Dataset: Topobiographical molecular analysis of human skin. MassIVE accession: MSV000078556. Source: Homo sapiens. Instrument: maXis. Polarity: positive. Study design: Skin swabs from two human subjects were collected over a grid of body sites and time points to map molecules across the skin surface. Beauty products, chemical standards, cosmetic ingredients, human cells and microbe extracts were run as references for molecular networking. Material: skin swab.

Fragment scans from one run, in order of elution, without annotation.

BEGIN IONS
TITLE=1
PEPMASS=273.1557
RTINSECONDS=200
201.111 100
129.052 97
111.042 53
257.243 46
183.099 41
101.058 28
202.110 24
225.057 21
147.066 21
149.059 14
102.065 12
157.017 12
137.095 12
112.048 11
END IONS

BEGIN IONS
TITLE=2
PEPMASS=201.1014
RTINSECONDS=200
111.042 100
129.053 97
101.057 32
183.097 11
112.045 10
102.060 8
155.103 8
147.067 7
137.094 7
123.108 5
157.122 5
183.155 5
184.103 5
156.049 5
END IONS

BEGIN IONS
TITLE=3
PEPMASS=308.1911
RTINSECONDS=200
201.111 100
273.168 31
129.053 12
202.113 9
111.043 6
101.058 5
183.100 5
274.171 4
291.179 4
229.088 3
274.121 2
END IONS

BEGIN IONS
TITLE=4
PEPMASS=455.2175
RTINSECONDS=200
310.151 100
275.077 10
257.067 9
229.086 6
202.067 5
274.120 4
453.283 4
347.134 4
311.156 4
165.039 4
203.059 3
308.160 3
174.076 3
383.229 3
END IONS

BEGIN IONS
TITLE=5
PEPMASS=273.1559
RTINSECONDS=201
201.111 100
111.043 83
183.099 61
129.053 60
101.058 49
257.248 35
149.060 28
202.113 27
112.050 21
130.055 19
203.020 19
147.063 18
183.071 12
139.116 11
END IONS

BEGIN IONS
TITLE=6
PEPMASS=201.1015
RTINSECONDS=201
111.043 100
129.053 90
101.058 56
112.046 13
155.107 11
130.056 10
147.067 9
183.098 9
137.094 8
102.064 7
109.099 6
159.064 5
194.086 4
165.091 4
END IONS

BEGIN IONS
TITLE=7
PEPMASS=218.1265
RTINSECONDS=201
201.110 100
129.054 30
111.043 25
202.112 19
101.058 16
183.100 15
130.057 8
126.998 5
154.042 5
107.080 5
109.102 5
145.047 5
160.993 5
112.047 4
END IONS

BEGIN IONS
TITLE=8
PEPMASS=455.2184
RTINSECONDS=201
310.152 100
275.081 12
229.088 11
311.154 11
453.276 10
257.071 8
238.093 6
202.069 6
201.110 6
274.121 5
347.133 5
291.174 5
276.083 5
312.145 5
END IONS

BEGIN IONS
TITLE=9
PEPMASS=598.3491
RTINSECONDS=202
291.178 100
201.110 35
273.168 34
313.160 27
111.042 25
292.182 17
129.053 12
101.059 11
308.203 9
310.154 6
274.168 6
202.114 5
155.106 4
112.045 3
END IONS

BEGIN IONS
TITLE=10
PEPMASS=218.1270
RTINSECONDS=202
201.111 100
129.051 18
111.043 12
183.100 11
202.115 8
101.057 4
130.056 4
160.993 3
203.119 3
199.012 3
112.044 3
202.087 3
102.063 3
146.047 2
END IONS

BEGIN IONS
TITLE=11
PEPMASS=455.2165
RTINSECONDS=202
310.152 100
275.077 16
257.069 14
453.278 10
229.091 7
311.153 7
258.071 6
193.063 5
201.112 5
293.087 4
202.064 4
312.151 4
385.114 4
259.083 4
END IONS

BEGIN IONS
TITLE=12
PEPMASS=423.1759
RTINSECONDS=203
223.093 100
224.097 22
201.111 13
365.102 12
313.158 12
283.115 9
290.113 9
374.215 9
129.018 8
207.131 8
336.159 8
127.113 8
201.090 8
275.087 8
END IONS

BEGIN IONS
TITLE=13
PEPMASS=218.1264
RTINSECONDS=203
201.111 100
129.053 38
111.042 21
202.114 17
183.101 14
133.033 8
165.095 7
156.967 7
208.079 6
215.025 6
105.029 6
178.065 6
211.200 6
112.046 6
END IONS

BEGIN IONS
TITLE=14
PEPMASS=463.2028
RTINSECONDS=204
318.137 100
345.098 33
218.993 25
291.052 22
319.137 14
273.039 14
273.164 12
310.152 12
137.092 11
129.050 10
201.110 10
111.044 10
317.138 9
320.142 8
END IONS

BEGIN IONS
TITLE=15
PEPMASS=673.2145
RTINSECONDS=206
181.049 100
343.099 26
313.086 20
151.037 17
163.073 17
199.058 16
105.032 16
149.057 15
153.051 12
331.150 12
155.067 11
343.151 11
344.103 11
315.118 10
END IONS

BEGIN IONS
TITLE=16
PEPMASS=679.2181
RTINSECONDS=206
365.133 100
337.103 69
366.136 64
338.107 25
151.039 18
337.208 10
367.134 10
554.330 9
309.139 9
139.071 8
182.101 8
432.155 8
152.045 8
313.091 8
END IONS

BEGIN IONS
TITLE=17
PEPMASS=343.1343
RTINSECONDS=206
163.074 100
105.033 29
164.075 29
181.050 13
106.036 9
120.883 7
192.133 6
217.035 6
327.078 6
191.109 6
289.173 6
302.049 6
286.074 6
312.117 6
END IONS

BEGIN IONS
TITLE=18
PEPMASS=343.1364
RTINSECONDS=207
163.074 100
105.032 47
164.076 14
310.209 12
245.049 11
181.051 10
303.034 9
113.985 7
267.120 7
106.035 6
198.065 6
243.005 6
254.075 6
303.096 6
END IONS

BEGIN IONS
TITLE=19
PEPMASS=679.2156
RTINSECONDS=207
365.134 100
337.103 46
366.136 29
151.038 20
313.089 15
314.094 12
338.105 10
202.129 8
327.156 5
511.301 5
557.644 5
336.185 5
141.074 5
193.127 5
END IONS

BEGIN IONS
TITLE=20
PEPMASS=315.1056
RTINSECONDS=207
149.058 100
313.159 46
105.032 19
177.088 11
150.063 8
107.049 7
255.099 5
183.096 5
189.070 5
205.113 5
213.143 4
297.032 4
97.066 4
106.033 4
END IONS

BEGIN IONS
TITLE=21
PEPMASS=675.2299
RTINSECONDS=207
151.037 100
365.133 97
313.088 84
337.105 55
181.048 23
109.027 21
163.073 19
149.058 16
137.055 15
360.173 15
169.046 15
125.052 14
152.038 14
327.155 14
END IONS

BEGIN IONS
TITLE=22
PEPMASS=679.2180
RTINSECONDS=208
365.132 100
337.104 52
366.139 19
338.106 10
163.076 7
328.154 6
339.108 6
313.091 5
432.254 5
371.156 4
155.102 4
247.961 4
277.077 4
313.158 4
END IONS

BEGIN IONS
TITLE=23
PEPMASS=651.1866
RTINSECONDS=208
337.102 100
338.106 22
339.108 17
616.349 9
511.009 9
447.166 9
105.035 8
353.058 8
121.065 7
295.106 7
309.027 7
395.900 7
485.796 7
167.107 7
END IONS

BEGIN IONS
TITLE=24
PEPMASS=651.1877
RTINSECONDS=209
337.103 100
338.107 32
145.102 11
553.100 8
280.163 8
482.253 8
309.151 7
381.187 7
424.264 7
433.727 7
131.084 7
251.183 7
431.923 7
613.135 7
END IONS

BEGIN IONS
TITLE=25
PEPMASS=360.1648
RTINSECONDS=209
163.074 100
105.033 31
164.074 14
305.171 4
327.180 4
208.174 3
134.973 3
165.083 3
215.120 3
211.078 3
106.037 3
130.071 3
107.080 3
121.039 3
END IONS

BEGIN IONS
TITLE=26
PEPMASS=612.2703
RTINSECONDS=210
283.168 100
307.167 39
107.047 28
267.156 27
115.038 24
301.177 22
133.048 21
129.068 18
284.175 17
150.072 15
308.169 15
259.086 14
295.100 14
149.056 14
END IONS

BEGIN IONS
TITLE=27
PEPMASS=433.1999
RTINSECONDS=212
307.167 100
308.168 34
107.047 33
361.176 33
349.176 28
131.048 15
283.165 13
362.179 12
187.110 11
157.060 10
147.078 9
245.134 9
203.072 8
379.191 7
END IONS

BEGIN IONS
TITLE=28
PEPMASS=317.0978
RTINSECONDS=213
149.059 100
177.090 31
105.031 28
150.063 17
107.049 15
207.016 9
97.025 7
303.228 7
159.001 7
109.033 6
159.076 6
183.071 6
219.020 6
185.127 6
END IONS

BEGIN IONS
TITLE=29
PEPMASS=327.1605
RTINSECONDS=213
285.275 100
303.288 50
267.264 37
286.276 36
295.193 33
275.164 26
268.278 26
249.260 25
127.073 24
325.196 24
311.224 21
208.085 19
177.132 18
183.098 18
END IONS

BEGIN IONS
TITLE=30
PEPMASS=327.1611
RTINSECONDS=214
285.274 100
295.189 58
267.270 38
183.110 34
227.096 31
184.070 30
267.162 28
165.125 27
192.936 27
286.306 27
155.045 26
223.119 26
275.216 26
304.295 26
END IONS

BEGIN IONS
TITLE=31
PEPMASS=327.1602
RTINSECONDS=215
285.276 100
137.130 28
267.264 27
295.186 26
239.100 25
286.280 25
291.190 22
303.287 20
113.134 18
127.037 18
249.151 17
135.116 17
99.116 16
123.077 16
END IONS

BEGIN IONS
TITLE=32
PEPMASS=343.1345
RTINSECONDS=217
163.074 100
105.033 56
164.076 16
309.205 11
311.221 9
189.128 7
300.173 6
322.111 6
215.121 5
304.150 5
237.109 5
158.038 5
259.164 5
95.086 5
END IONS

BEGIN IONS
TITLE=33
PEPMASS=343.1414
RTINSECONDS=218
163.074 100
105.031 49
164.076 17
293.213 10
325.209 9
227.165 8
275.198 8
195.089 7
153.068 7
323.186 7
327.187 7
141.017 7
183.141 7
245.226 7
END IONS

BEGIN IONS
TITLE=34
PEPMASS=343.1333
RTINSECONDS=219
163.073 100
105.032 40
164.076 25
106.037 11
155.102 10
211.168 9
273.175 8
293.213 7
209.058 6
125.057 6
309.194 6
262.990 6
333.137 6
231.174 5
END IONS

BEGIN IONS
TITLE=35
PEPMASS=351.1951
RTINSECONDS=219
349.195 100
349.167 63
187.109 43
241.151 40
304.035 40
329.197 38
219.076 37
243.151 37
168.111 33
158.073 32
163.111 32
174.097 32
201.166 32
229.069 32
END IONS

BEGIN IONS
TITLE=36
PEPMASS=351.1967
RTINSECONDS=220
349.195 100
263.090 32
201.090 29
297.128 28
173.083 25
105.033 24
227.027 24
233.113 24
128.074 23
253.185 23
307.177 23
183.074 22
241.154 22
291.052 22
END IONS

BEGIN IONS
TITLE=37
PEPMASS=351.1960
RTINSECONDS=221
349.196 100
105.033 30
121.100 23
211.064 23
271.096 22
132.046 22
275.088 22
293.155 22
310.153 22
133.104 21
191.142 21
313.073 21
147.082 20
271.067 20
END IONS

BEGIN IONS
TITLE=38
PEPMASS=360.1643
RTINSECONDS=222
163.074 100
105.032 41
164.077 17
329.098 5
334.132 4
121.063 3
210.028 3
92.057 3
101.057 3
277.149 3
307.236 3
155.105 3
181.055 3
230.117 3
END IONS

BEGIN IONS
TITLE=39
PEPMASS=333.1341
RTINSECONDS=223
149.058 100
105.031 21
315.121 20
150.061 14
316.123 8
106.038 6
297.145 5
105.051 4
331.119 4
331.213 4
101.057 4
123.079 4
222.108 4
237.124 4
END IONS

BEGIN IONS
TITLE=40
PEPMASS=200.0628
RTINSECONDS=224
155.014 100
91.054 76
111.044 29
129.053 16
158.003 13
101.060 13
156.015 12
157.009 12
75.044 9
107.084 9
102.019 8
188.136 8
92.058 8
135.942 8
END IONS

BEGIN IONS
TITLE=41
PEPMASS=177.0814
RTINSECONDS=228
105.032 100
123.042 24
106.035 13
124.044 6
170.045 4
119.048 4
98.963 4
159.079 3
175.150 3
120.052 3
175.066 3
156.979 3
162.049 3
175.011 3
END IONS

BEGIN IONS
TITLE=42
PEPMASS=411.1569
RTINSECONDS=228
217.082 100
218.085 13
223.079 11
311.121 5
232.083 3
END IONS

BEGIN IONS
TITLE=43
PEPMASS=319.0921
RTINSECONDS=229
105.032 100
195.099 73
177.088 52
267.029 34
231.068 22
268.032 20
285.039 19
123.042 17
232.082 14
253.015 13
269.023 13
212.981 11
303.242 11
206.982 11
END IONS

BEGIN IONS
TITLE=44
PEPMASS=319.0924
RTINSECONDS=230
105.032 100
195.100 58
123.042 42
267.030 35
177.089 34
150.984 20
106.036 16
307.058 13
231.074 12
196.107 12
247.007 11
253.013 11
178.093 10
281.022 10
END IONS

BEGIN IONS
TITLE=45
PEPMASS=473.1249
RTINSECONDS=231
297.062 100
279.053 46
197.011 31
172.114 24
215.018 23
179.000 19
298.067 19
315.074 12
457.246 11
160.989 10
374.153 9
166.134 9
277.086 9
282.070 9
END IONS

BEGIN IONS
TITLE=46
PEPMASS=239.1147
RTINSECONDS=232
163.073 100
105.032 62
164.075 16
121.062 11
106.035 8
215.021 6
118.067 6
107.047 5
237.109 5
212.238 5
147.983 5
197.117 4
209.116 4
229.084 4
END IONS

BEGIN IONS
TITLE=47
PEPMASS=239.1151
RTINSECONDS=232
163.073 100
105.032 60
164.076 29
106.035 12
121.065 6
205.124 6
139.047 6
153.987 5
90.880 5
118.004 5
163.124 5
215.016 5
103.055 5
129.016 5
END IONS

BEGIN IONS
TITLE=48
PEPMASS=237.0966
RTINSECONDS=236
163.074 100
105.032 51
164.078 10
106.033 10
218.104 9
109.102 9
173.128 6
105.126 6
209.061 6
111.043 6
115.000 5
195.140 5
219.090 5
179.000 5
END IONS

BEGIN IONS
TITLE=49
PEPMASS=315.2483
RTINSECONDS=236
149.058 100
105.032 54
212.198 48
177.087 38
150.064 22
106.038 13
213.203 10
219.055 9
223.087 9
212.142 8
313.156 8
110.059 8
127.054 8
160.985 8
END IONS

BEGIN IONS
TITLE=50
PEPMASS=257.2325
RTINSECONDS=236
163.073 100
239.125 58
105.032 44
240.130 17
217.081 16
164.078 10
165.078 7
236.082 6
255.083 5
222.123 5
241.129 5
185.151 5
159.134 5
215.128 4
END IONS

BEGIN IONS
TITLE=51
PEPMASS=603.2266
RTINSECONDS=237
365.134 100
261.108 38
366.136 30
367.130 8
262.110 7
162.140 5
333.169 5
187.114 5
436.924 4
582.017 4
328.231 4
152.977 4
350.868 4
215.985 4
END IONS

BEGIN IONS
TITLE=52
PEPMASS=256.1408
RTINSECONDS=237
163.074 100
105.032 20
164.077 11
223.077 4
239.125 4
245.090 2
103.074 2
217.080 2
116.998 2
106.036 2
117.088 2
236.083 2
END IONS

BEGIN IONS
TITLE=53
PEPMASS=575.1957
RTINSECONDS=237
337.104 100
261.107 47
338.106 26
262.108 10
339.113 6
365.128 6
305.076 5
311.050 5
283.189 4
305.138 4
325.205 4
537.366 4
185.081 4
125.068 4
END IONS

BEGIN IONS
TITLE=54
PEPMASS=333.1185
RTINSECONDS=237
149.058 100
236.086 23
105.032 21
315.119 15
150.061 10
245.093 9
151.059 6
295.080 4
131.054 4
160.986 4
246.091 4
265.203 4
135.074 4
315.250 4
END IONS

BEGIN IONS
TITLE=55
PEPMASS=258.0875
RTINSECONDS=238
163.074 100
239.126 43
105.032 42
164.077 17
240.128 10
217.083 4
106.036 4
117.090 3
165.079 3
END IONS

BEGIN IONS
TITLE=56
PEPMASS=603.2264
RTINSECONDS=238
365.134 100
261.109 25
366.137 25
367.140 9
262.108 7
178.997 5
580.091 5
105.035 4
415.053 4
601.069 4
157.024 4
191.115 4
365.078 4
164.077 3
END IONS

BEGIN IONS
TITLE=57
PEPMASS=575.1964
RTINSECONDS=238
337.102 100
261.107 58
338.108 19
262.110 10
421.155 6
102.067 5
365.140 5
383.085 5
235.145 4
339.109 4
340.104 4
197.007 4
309.138 4
335.175 4
END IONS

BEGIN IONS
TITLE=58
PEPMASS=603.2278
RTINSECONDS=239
365.133 100
366.138 31
261.109 28
367.129 8
247.026 6
387.135 6
262.109 6
159.112 5
267.083 5
336.776 5
314.225 4
105.031 4
109.062 4
200.068 4
END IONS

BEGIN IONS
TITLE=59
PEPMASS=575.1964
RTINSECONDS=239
337.103 100
261.110 36
338.107 14
365.135 11
262.114 9
335.179 8
366.137 5
339.105 4
99.082 4
524.358 4
107.049 4
367.214 4
105.031 4
121.065 4
END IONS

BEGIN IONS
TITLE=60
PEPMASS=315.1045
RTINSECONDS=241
149.058 100
105.032 31
177.090 19
150.062 13
281.174 8
313.155 8
96.997 7
257.184 6
169.089 6
253.017 6
295.082 6
130.057 6
93.067 6
208.096 6
END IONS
